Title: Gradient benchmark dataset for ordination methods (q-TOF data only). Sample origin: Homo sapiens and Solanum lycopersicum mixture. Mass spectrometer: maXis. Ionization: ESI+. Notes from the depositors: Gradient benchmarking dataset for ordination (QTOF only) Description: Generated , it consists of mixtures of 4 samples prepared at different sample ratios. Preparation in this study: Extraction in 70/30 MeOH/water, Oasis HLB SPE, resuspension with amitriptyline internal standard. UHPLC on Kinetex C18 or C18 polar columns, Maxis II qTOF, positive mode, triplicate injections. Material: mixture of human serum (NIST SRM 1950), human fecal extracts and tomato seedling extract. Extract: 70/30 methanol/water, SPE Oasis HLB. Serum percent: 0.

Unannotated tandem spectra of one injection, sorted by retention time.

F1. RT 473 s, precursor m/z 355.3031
353.353 = 16%
277.246 = 9%
259.241 = 19%
205.197 = 9%
189.163 = 9%
175.149 = 19%
163.144 = 9%
161.132 = 26%
149.132 = 27%
147.116 = 47%
147.087 = 6%
135.116 = 41%
134.103 = 12%
133.100 = 53%
131.084 = 9%
123.117 = 11%
121.100 = 75%
119.085 = 46%
110.106 = 8%
109.100 = 43%
107.085 = 51%
106.071 = 8%
105.068 = 31%
95.084 = 100%
93.068 = 69%
91.054 = 34%
81.067 = 8%
77.038 = 6%

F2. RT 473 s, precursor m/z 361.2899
335.227 = 56%
294.309 = 36%
250.188 = 59%
198.127 = 54%
159.115 = 42%
151.079 = 43%
134.993 = 73%
122.106 = 32%
108.089 = 44%
98.975 = 100%

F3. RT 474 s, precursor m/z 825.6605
487.329 = 2%
486.327 = 3%
485.325 = 6%
473.352 = 5%
472.347 = 35%
471.344 = 100%
471.233 = 2%
470.336 = 7%
469.351 = 1%
431.356 = 2%
430.331 = 1%
426.218 = 1%
397.271 = 1%
395.208 = 1%
377.319 = 13%
377.269 = 5%
376.316 = 47%
376.243 = 2%
362.276 = 2%
361.269 = 3%
321.278 = 3%
213.088 = 1%
95.052 = 1%

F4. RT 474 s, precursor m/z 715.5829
398.210 = 1%
397.205 = 3%
396.214 = 2%
395.211 = 3%
394.207 = 1%
393.205 = 2%
379.274 = 3%
378.320 = 3%
378.269 = 24%
377.322 = 17%
377.266 = 100%
376.317 = 75%
376.257 = 5%
375.250 = 10%
367.249 = 1%
363.277 = 2%
362.274 = 18%
361.271 = 69%
358.262 = 2%
322.280 = 1%
321.276 = 3%
303.265 = 1%
241.036 = 1%
189.121 = 2%

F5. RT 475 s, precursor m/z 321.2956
173.132 = 9%
161.131 = 7%
159.117 = 10%
149.131 = 7%
147.117 = 15%
145.100 = 23%
135.116 = 20%
134.105 = 6%
133.100 = 30%
131.085 = 31%
123.115 = 11%
121.100 = 31%
119.084 = 43%
117.069 = 14%
113.059 = 26%
109.100 = 56%
107.085 = 48%
105.069 = 67%
97.063 = 7%
96.087 = 7%
95.085 = 100%
95.048 = 22%
93.069 = 62%
91.053 = 67%
87.043 = 13%
81.069 = 30%
81.033 = 10%
79.054 = 14%

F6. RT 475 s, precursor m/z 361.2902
359.365 = 16%
336.233 = 34%
335.223 = 30%
318.217 = 19%
235.106 = 20%
202.116 = 16%
198.121 = 14%
189.123 = 28%
168.114 = 22%
159.108 = 12%
157.009 = 14%
156.030 = 14%
153.053 = 17%
151.028 = 15%
147.120 = 18%
145.098 = 13%
137.132 = 22%
136.998 = 20%
136.043 = 14%
123.112 = 21%
119.083 = 13%
116.983 = 63%
109.101 = 34%
102.971 = 14%
98.975 = 100%
97.063 = 14%
95.085 = 49%
93.071 = 13%

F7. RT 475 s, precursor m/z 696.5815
378.239 = 1%
377.236 = 7%
362.273 = 9%
361.270 = 100%
360.260 = 2%
359.766 = 3%
359.266 = 13%
358.764 = 45%
358.262 = 100%
207.134 = 2%
199.129 = 1%
198.127 = 30%
189.122 = 14%

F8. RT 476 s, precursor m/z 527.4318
378.239 = 10%
377.236 = 32%
359.266 = 7%
359.229 = 2%
358.766 = 22%
358.262 = 57%
336.224 = 3%
335.225 = 7%
321.277 = 8%
232.061 = 2%
214.047 = 2%
210.136 = 4%
207.133 = 4%
199.129 = 5%
198.127 = 100%
191.118 = 3%
190.125 = 5%
189.122 = 82%
177.119 = 3%
168.116 = 3%
163.146 = 2%
149.132 = 3%
134.997 = 7%
121.100 = 2%
116.984 = 9%
109.100 = 4%
98.974 = 16%
95.084 = 3%

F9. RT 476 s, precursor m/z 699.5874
377.235 = 3%
363.277 = 2%
362.274 = 23%
361.270 = 100%
359.767 = 1%
359.265 = 5%
358.764 = 15%
358.262 = 24%
198.127 = 10%
189.121 = 5%

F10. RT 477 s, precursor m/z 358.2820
335.225 = 24%
321.277 = 11%
279.266 = 5%
198.128 = 32%
189.121 = 45%
180.116 = 7%
177.162 = 6%
177.122 = 6%
168.112 = 9%
164.151 = 9%
161.131 = 10%
159.114 = 9%
153.006 = 14%
149.127 = 7%
147.116 = 10%
145.100 = 5%
135.118 = 9%
134.997 = 17%
121.098 = 13%
119.083 = 6%
116.984 = 23%
113.058 = 5%
109.099 = 18%
107.085 = 22%
105.067 = 5%
98.974 = 100%
96.994 = 5%
95.085 = 16%

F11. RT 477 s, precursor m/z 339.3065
285.256 = 13%
268.296 = 12%
189.161 = 21%
163.146 = 12%
161.128 = 22%
159.117 = 19%
149.132 = 19%
149.095 = 13%
147.116 = 43%
145.101 = 43%
135.114 = 38%
133.099 = 29%
131.082 = 32%
123.115 = 20%
121.102 = 65%
120.090 = 21%
119.085 = 56%
117.070 = 20%
113.061 = 30%
109.100 = 65%
109.065 = 12%
107.083 = 100%
105.069 = 65%
95.084 = 88%
95.047 = 21%
93.069 = 32%
91.054 = 50%
81.069 = 26%

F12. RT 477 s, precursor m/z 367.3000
337.210 = 20%
243.036 = 15%
191.027 = 27%
191.005 = 20%
189.122 = 45%
185.010 = 15%
183.033 = 19%
173.014 = 24%
171.034 = 20%
171.015 = 18%
169.013 = 27%
167.021 = 40%
163.006 = 16%
159.013 = 22%
155.000 = 23%
153.016 = 16%
149.011 = 61%
140.983 = 25%
134.996 = 40%
133.101 = 17%
131.001 = 100%
123.114 = 19%
121.099 = 19%
116.984 = 17%
109.100 = 16%
98.974 = 30%
95.084 = 27%
93.071 = 17%

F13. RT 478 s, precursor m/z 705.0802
397.207 = 2%
396.213 = 3%
395.214 = 4%
394.208 = 3%
393.205 = 8%
378.240 = 3%
377.234 = 17%
369.286 = 3%
368.282 = 23%
367.279 = 100%
365.256 = 5%
364.292 = 5%
363.281 = 23%
362.276 = 18%
361.269 = 32%
361.233 = 4%
358.761 = 9%
358.262 = 22%
321.282 = 7%
303.269 = 2%
297.095 = 4%
255.054 = 2%
245.222 = 3%
233.029 = 2%
198.129 = 14%
189.122 = 12%
121.099 = 3%
95.083 = 2%

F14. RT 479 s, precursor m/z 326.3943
204.182 = 3%
193.051 = 9%
187.222 = 11%
186.222 = 100%
185.839 = 3%
184.210 = 13%
148.981 = 3%
121.098 = 3%
120.086 = 4%
106.069 = 5%
95.082 = 4%
93.072 = 4%

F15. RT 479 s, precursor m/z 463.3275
461.245 = 3%
442.345 = 7%
404.286 = 7%
403.269 = 6%
263.200 = 3%
215.107 = 3%
213.069 = 3%
207.129 = 3%
206.126 = 8%
205.121 = 17%
180.073 = 4%
179.070 = 19%
177.089 = 5%
166.095 = 10%
165.092 = 100%
164.084 = 7%
151.070 = 4%
149.099 = 5%
145.091 = 3%
135.121 = 4%
109.103 = 5%
105.072 = 5%

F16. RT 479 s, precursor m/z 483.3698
481.360 = 18%
383.321 = 6%
378.234 = 6%
321.272 = 9%
320.265 = 25%
319.261 = 100%
302.288 = 7%
191.107 = 7%
188.071 = 6%
123.084 = 6%
109.097 = 8%

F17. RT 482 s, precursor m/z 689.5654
687.508 = 5%
632.489 = 6%
539.996 = 4%
534.020 = 4%
423.246 = 4%
410.219 = 4%
392.247 = 4%
378.267 = 15%
377.266 = 100%
353.260 = 4%
337.248 = 4%
336.259 = 7%
335.256 = 40%
333.224 = 5%
319.193 = 4%
317.247 = 8%
311.100 = 4%
282.283 = 5%
184.073 = 10%
151.113 = 5%

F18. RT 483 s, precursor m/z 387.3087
329.205 = 3%
255.055 = 3%
243.073 = 4%
205.122 = 45%
192.110 = 18%
191.107 = 100%
191.069 = 5%
189.125 = 19%
178.093 = 7%
177.091 = 22%
176.082 = 5%
175.113 = 11%
175.079 = 4%
173.093 = 9%
165.092 = 3%
163.112 = 9%
162.061 = 4%
160.091 = 3%
153.085 = 3%
152.080 = 6%
151.110 = 4%
151.075 = 47%
135.081 = 13%
123.117 = 4%
123.081 = 4%
111.046 = 6%
109.101 = 4%
95.088 = 7%

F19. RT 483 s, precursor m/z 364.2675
347.241 = 5%
346.237 = 16%
321.263 = 2%
320.262 = 2%
243.202 = 2%
220.100 = 4%
211.205 = 5%
189.165 = 3%
167.172 = 2%
164.037 = 4%
159.115 = 3%
154.049 = 13%
149.130 = 2%
147.118 = 2%
145.101 = 2%
138.052 = 3%
137.040 = 7%
136.038 = 100%
135.114 = 3%
133.100 = 2%
121.099 = 3%
110.059 = 12%
109.101 = 2%
109.049 = 2%
108.043 = 7%
107.086 = 3%
92.055 = 2%
80.048 = 2%

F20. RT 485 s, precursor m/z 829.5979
827.561 = 2%
575.340 = 2%
574.327 = 2%
486.202 = 2%
485.359 = 2%
479.302 = 2%
477.301 = 3%
476.385 = 2%
475.281 = 2%
464.216 = 2%
461.222 = 3%
445.273 = 2%
429.285 = 3%
428.284 = 14%
427.281 = 95%
427.208 = 4%
426.274 = 100%
426.196 = 2%
425.225 = 3%
377.265 = 3%
367.286 = 2%
323.126 = 2%
322.130 = 2%
277.213 = 7%
265.149 = 2%
184.073 = 2%
153.089 = 2%
151.073 = 2%

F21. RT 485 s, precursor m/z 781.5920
779.512 = 6%
779.271 = 5%
656.448 = 7%
591.828 = 6%
501.196 = 9%
479.261 = 11%
461.258 = 9%
439.276 = 12%
438.268 = 6%
428.282 = 11%
427.276 = 41%
426.274 = 100%
425.264 = 6%
404.282 = 5%
378.268 = 30%
377.264 = 100%
377.196 = 8%
376.252 = 10%
375.248 = 26%
373.270 = 6%
357.290 = 16%
355.260 = 5%
317.247 = 7%
277.212 = 11%
185.076 = 9%
184.072 = 44%
165.092 = 10%
151.075 = 6%

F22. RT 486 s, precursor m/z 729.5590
727.409 = 2%
693.441 = 1%
417.268 = 1%
393.227 = 1%
392.314 = 1%
379.275 = 3%
378.270 = 13%
377.266 = 100%
376.254 = 20%
375.250 = 76%
372.259 = 1%
363.308 = 1%
362.302 = 4%
357.242 = 1%
351.215 = 2%
317.242 = 5%
315.229 = 1%
273.042 = 1%
263.234 = 1%
198.134 = 1%
184.072 = 2%
95.087 = 2%

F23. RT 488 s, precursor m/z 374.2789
360.224 = 3%
356.221 = 2%
355.215 = 11%
341.204 = 2%
339.210 = 4%
338.206 = 16%
337.205 = 100%
320.199 = 5%
319.195 = 23%
263.232 = 4%
257.103 = 2%
235.101 = 2%
223.051 = 5%
185.036 = 3%
167.022 = 21%
153.000 = 2%
149.012 = 22%
145.099 = 3%
137.134 = 3%
131.000 = 13%
125.095 = 2%
121.101 = 4%
119.084 = 3%
109.101 = 7%
108.040 = 2%
107.085 = 3%
95.087 = 3%
93.068 = 3%

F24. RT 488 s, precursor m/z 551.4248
535.316 = 3%
393.231 = 7%
374.758 = 8%
374.259 = 13%
374.225 = 3%
369.335 = 3%
355.216 = 6%
339.203 = 4%
338.209 = 21%
337.272 = 8%
337.203 = 100%
320.199 = 5%
319.195 = 18%
263.234 = 9%
245.229 = 5%
243.147 = 4%
223.050 = 3%
206.123 = 7%
197.118 = 25%
167.022 = 16%
161.129 = 4%
149.011 = 23%
147.116 = 4%
133.099 = 3%
131.000 = 15%
123.116 = 6%
109.101 = 5%
95.085 = 5%

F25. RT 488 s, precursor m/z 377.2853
359.203 = 9%
355.224 = 9%
341.199 = 17%
340.205 = 8%
339.211 = 22%
338.208 = 67%
337.204 = 100%
323.188 = 8%
320.198 = 23%
319.192 = 33%
214.018 = 10%
171.032 = 10%
171.018 = 8%
167.021 = 24%
162.144 = 8%
150.014 = 9%
149.012 = 32%
147.118 = 11%
145.101 = 8%
136.042 = 11%
134.097 = 8%
131.002 = 33%
119.086 = 10%
112.989 = 14%
98.974 = 10%
95.085 = 17%
95.050 = 12%
91.054 = 8%

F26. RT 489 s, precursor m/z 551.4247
393.231 = 11%
374.754 = 9%
374.260 = 22%
369.334 = 3%
360.220 = 4%
355.216 = 12%
339.209 = 5%
338.212 = 24%
337.272 = 13%
337.204 = 100%
320.196 = 5%
319.193 = 27%
263.237 = 18%
245.224 = 3%
243.144 = 7%
223.050 = 5%
206.123 = 5%
197.120 = 23%
175.150 = 4%
167.022 = 23%
149.135 = 4%
149.011 = 18%
137.130 = 4%
135.115 = 4%
131.001 = 15%
109.101 = 6%
95.085 = 8%
81.070 = 4%

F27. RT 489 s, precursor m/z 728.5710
394.770 = 1%
393.230 = 5%
378.268 = 10%
377.265 = 100%
376.255 = 2%
375.762 = 2%
375.255 = 13%
374.758 = 26%
374.257 = 54%
355.215 = 1%
338.208 = 3%
337.273 = 3%
337.204 = 14%
319.195 = 4%
263.236 = 4%
245.226 = 1%
243.143 = 6%
206.125 = 4%
197.119 = 12%
167.022 = 2%
149.013 = 2%
131.000 = 1%

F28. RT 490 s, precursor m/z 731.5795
403.282 = 3%
393.230 = 1%
379.274 = 3%
378.269 = 22%
377.265 = 100%
376.252 = 4%
375.251 = 13%
374.759 = 3%
374.257 = 6%
338.207 = 1%
337.274 = 1%
337.205 = 4%
197.119 = 2%
167.023 = 1%
149.012 = 1%

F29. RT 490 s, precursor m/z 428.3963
371.311 = 6%
370.297 = 16%
369.303 = 20%
337.203 = 40%
319.204 = 6%
312.295 = 7%
311.297 = 88%
285.279 = 7%
267.258 = 10%
217.123 = 8%
205.119 = 40%
204.115 = 7%
191.105 = 66%
189.121 = 9%
189.098 = 10%
177.090 = 67%
176.082 = 9%
173.093 = 7%
165.089 = 12%
163.145 = 7%
162.082 = 6%
161.102 = 11%
151.074 = 73%
150.137 = 6%
149.096 = 13%
144.101 = 29%
135.078 = 8%
85.028 = 100%

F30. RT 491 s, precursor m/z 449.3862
413.335 = 3%
221.119 = 3%
219.139 = 5%
217.119 = 6%
205.122 = 42%
203.104 = 8%
192.110 = 7%
191.106 = 63%
189.127 = 4%
189.091 = 12%
178.093 = 4%
177.090 = 37%
177.056 = 7%
176.080 = 4%
175.074 = 3%
167.102 = 3%
166.098 = 5%
165.090 = 52%
163.114 = 3%
163.074 = 3%
159.083 = 3%
157.099 = 3%
154.052 = 3%
152.078 = 8%
151.075 = 100%
137.092 = 4%
135.078 = 4%
111.047 = 4%

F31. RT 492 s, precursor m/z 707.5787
378.272 = 4%
377.265 = 24%
376.254 = 25%
375.250 = 100%
354.270 = 5%
353.263 = 22%
353.154 = 1%

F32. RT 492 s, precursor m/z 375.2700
373.321 = 19%
355.219 = 18%
354.196 = 20%
350.210 = 21%
335.186 = 24%
317.178 = 27%
281.092 = 23%
262.061 = 18%
232.134 = 19%
227.041 = 23%
212.058 = 19%
169.018 = 18%
161.137 = 24%
154.050 = 25%
153.049 = 36%
136.037 = 100%
125.020 = 18%
117.076 = 18%
105.967 = 18%
105.067 = 22%

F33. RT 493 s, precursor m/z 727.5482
378.269 = 2%
377.264 = 14%
376.252 = 20%
375.249 = 100%

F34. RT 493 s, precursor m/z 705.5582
411.183 = 1%
393.228 = 1%
378.272 = 8%
377.264 = 32%
377.210 = 1%
376.255 = 26%
375.250 = 100%
355.279 = 1%
354.267 = 2%
353.264 = 18%
349.288 = 2%
348.291 = 6%
335.188 = 2%
329.149 = 1%
317.175 = 2%
229.156 = 1%
214.041 = 1%
184.080 = 2%
180.100 = 1%
125.015 = 2%

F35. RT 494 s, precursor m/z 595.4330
593.438 = 3%
593.398 = 2%
559.357 = 2%
511.369 = 2%
497.352 = 1%
377.259 = 2%
358.208 = 4%
339.298 = 2%
337.199 = 5%
336.192 = 24%
335.188 = 100%
319.184 = 3%
318.182 = 27%
317.178 = 98%
317.100 = 2%
315.225 = 1%
301.181 = 3%
300.223 = 2%
287.151 = 1%
273.111 = 1%
268.201 = 1%
266.118 = 2%
215.166 = 1%
177.064 = 2%
170.113 = 1%
165.094 = 3%
161.139 = 1%
159.106 = 2%

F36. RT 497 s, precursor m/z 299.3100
282.285 = 2%
236.870 = 2%
206.035 = 2%
165.048 = 2%
145.065 = 2%
137.129 = 4%
123.116 = 17%
112.122 = 2%
111.115 = 4%
110.106 = 7%
109.099 = 60%
107.084 = 4%
99.077 = 2%
97.099 = 5%
96.086 = 13%
95.085 = 100%
93.067 = 9%
91.050 = 3%
85.064 = 2%
83.084 = 3%
81.069 = 14%
79.051 = 5%
77.038 = 5%

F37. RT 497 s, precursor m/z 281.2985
219.062 = 6%
208.878 = 10%
149.023 = 9%
137.115 = 5%
123.115 = 12%
119.084 = 5%
110.105 = 18%
109.099 = 64%
97.098 = 6%
96.089 = 7%
95.084 = 100%
93.069 = 20%
93.052 = 5%
91.056 = 19%
81.063 = 15%

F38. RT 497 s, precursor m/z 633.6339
300.297 = 6%
299.294 = 31%
282.288 = 13%
281.283 = 60%
264.277 = 10%
263.273 = 49%
227.234 = 4%
221.228 = 7%
207.211 = 11%
193.195 = 10%
179.179 = 7%
165.164 = 9%
151.147 = 17%
139.147 = 4%
138.133 = 4%
137.132 = 35%
125.131 = 19%
124.119 = 5%
123.116 = 65%
112.121 = 3%
111.116 = 37%
110.103 = 8%
109.101 = 100%
97.100 = 30%
96.088 = 7%
95.084 = 88%
93.069 = 3%
81.069 = 9%

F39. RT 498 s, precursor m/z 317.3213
281.283 = 2%
190.158 = 1%
175.154 = 1%
161.132 = 1%
151.149 = 2%
137.131 = 6%
125.123 = 1%
123.115 = 15%
111.116 = 4%
110.104 = 5%
109.099 = 56%
107.083 = 2%
99.080 = 3%
97.102 = 13%
96.087 = 7%
95.084 = 100%
93.069 = 6%
91.052 = 3%
85.067 = 1%
83.087 = 2%
82.069 = 2%
81.068 = 12%
79.053 = 6%
77.037 = 3%

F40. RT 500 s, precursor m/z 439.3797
393.352 = 13%
283.239 = 16%
247.173 = 10%
231.210 = 13%
229.196 = 12%
217.197 = 17%
205.194 = 25%
204.184 = 12%
203.179 = 100%
201.165 = 27%
191.179 = 33%
189.164 = 60%
187.144 = 11%
177.163 = 16%
173.133 = 8%
163.148 = 16%
161.131 = 16%
159.116 = 12%
153.092 = 10%
149.135 = 16%
147.115 = 18%
135.117 = 22%
133.099 = 9%
121.099 = 18%
119.085 = 22%
109.100 = 23%
107.085 = 17%
95.084 = 16%

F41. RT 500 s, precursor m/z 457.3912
455.296 = 5%
437.290 = 7%
436.281 = 7%
393.350 = 5%
249.186 = 13%
235.170 = 5%
231.207 = 8%
217.193 = 7%
205.195 = 8%
204.182 = 24%
203.179 = 100%
192.184 = 11%
191.180 = 68%
190.167 = 6%
189.162 = 43%
177.161 = 10%
163.148 = 12%
161.131 = 7%
159.116 = 5%
149.131 = 6%
147.114 = 10%
135.115 = 14%
133.101 = 10%
121.101 = 14%
119.084 = 7%
109.102 = 10%
107.084 = 8%
95.083 = 6%

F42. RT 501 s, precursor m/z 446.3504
446.347 = 5%
199.147 = 6%
191.174 = 4%
191.103 = 5%
189.161 = 4%
183.087 = 4%
182.078 = 36%
166.090 = 6%
166.057 = 33%
165.091 = 18%
165.054 = 70%
163.150 = 4%
151.076 = 5%
149.096 = 14%
147.044 = 13%
137.079 = 4%
137.062 = 4%
136.075 = 100%
135.116 = 5%
133.103 = 4%
123.044 = 18%
121.100 = 4%
120.051 = 4%
119.048 = 10%
111.081 = 5%
91.056 = 4%
84.081 = 4%

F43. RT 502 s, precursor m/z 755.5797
405.284 = 2%
404.285 = 11%
403.280 = 62%
402.266 = 3%
401.266 = 9%
400.252 = 3%
399.254 = 3%
377.254 = 3%
376.302 = 3%
376.252 = 22%
375.306 = 16%
375.250 = 100%
374.302 = 74%
343.261 = 1%
125.021 = 2%

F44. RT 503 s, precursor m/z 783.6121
433.255 = 5%
431.241 = 5%
405.290 = 3%
404.284 = 25%
403.281 = 100%
402.268 = 5%
401.266 = 13%
400.254 = 2%
399.247 = 2%
375.305 = 1%
375.248 = 5%
374.300 = 3%
343.258 = 3%
184.072 = 5%

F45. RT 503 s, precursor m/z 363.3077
286.259 = 25%
285.257 = 100%
245.225 = 44%
215.177 = 23%
203.178 = 54%
201.163 = 44%
189.163 = 82%
187.146 = 48%
175.146 = 36%
173.133 = 53%
163.146 = 26%
161.133 = 29%
159.116 = 54%
149.133 = 26%
147.116 = 69%
145.100 = 74%
135.116 = 67%
133.100 = 90%
131.085 = 42%
121.100 = 49%
119.085 = 84%
117.068 = 26%
109.100 = 36%
107.085 = 38%
105.068 = 45%
95.086 = 24%
93.069 = 35%
91.054 = 50%

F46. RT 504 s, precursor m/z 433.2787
431.249 = 6%
375.239 = 12%
374.242 = 18%
374.204 = 7%
373.234 = 100%
220.143 = 6%
204.116 = 6%
203.065 = 8%
196.999 = 8%
193.953 = 7%
191.108 = 15%
177.159 = 6%
165.092 = 6%
153.007 = 6%
152.082 = 11%
151.074 = 40%
151.053 = 10%
150.964 = 8%
125.068 = 7%
123.124 = 10%
121.101 = 9%
93.070 = 7%
91.054 = 18%

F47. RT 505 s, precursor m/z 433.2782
388.359 = 3%
374.239 = 6%
373.235 = 24%
370.341 = 3%
334.134 = 3%
313.214 = 3%
205.119 = 5%
193.124 = 6%
191.107 = 6%
189.083 = 3%
188.146 = 3%
178.090 = 4%
175.109 = 3%
169.098 = 3%
165.087 = 9%
152.079 = 17%
151.075 = 100%
149.132 = 3%
135.117 = 3%
123.077 = 8%
119.090 = 4%
113.059 = 3%
91.052 = 3%
79.056 = 5%

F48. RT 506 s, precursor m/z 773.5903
405.285 = 3%
404.283 = 25%
403.281 = 100%
402.266 = 2%
401.263 = 10%
395.267 = 2%
394.264 = 23%
393.260 = 93%
393.185 = 1%
343.260 = 4%
333.236 = 3%

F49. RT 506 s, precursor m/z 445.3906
427.353 = 1%
231.137 = 2%
217.124 = 2%
205.121 = 2%
204.110 = 2%
203.106 = 16%
191.106 = 3%
189.128 = 1%
189.090 = 3%
177.091 = 6%
175.112 = 1%
166.094 = 11%
165.090 = 100%
151.074 = 2%
149.095 = 3%
137.095 = 8%
109.099 = 1%

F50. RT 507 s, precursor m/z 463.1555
444.362 = 7%
426.347 = 8%
355.069 = 7%
301.061 = 18%
300.062 = 30%
299.061 = 93%
285.013 = 12%
283.028 = 14%
282.049 = 6%
281.050 = 13%
229.124 = 7%
227.043 = 10%
227.025 = 10%
226.043 = 21%
225.044 = 100%
224.060 = 8%
223.064 = 55%
207.031 = 9%
205.123 = 7%
204.110 = 11%
203.107 = 62%
191.107 = 10%
178.100 = 8%
167.052 = 10%
166.097 = 20%
165.090 = 50%
164.083 = 7%
149.094 = 8%

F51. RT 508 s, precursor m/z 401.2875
382.277 = 79%
375.953 = 45%
373.964 = 57%
287.951 = 54%
212.916 = 44%
210.133 = 42%
177.006 = 45%
151.982 = 51%
150.955 = 52%
147.119 = 43%
135.969 = 46%
135.119 = 66%
135.044 = 93%
133.971 = 100%
131.094 = 43%
118.965 = 57%
116.969 = 82%
115.964 = 98%
109.097 = 43%
107.087 = 62%
105.068 = 48%
103.057 = 53%
101.992 = 50%
79.056 = 45%
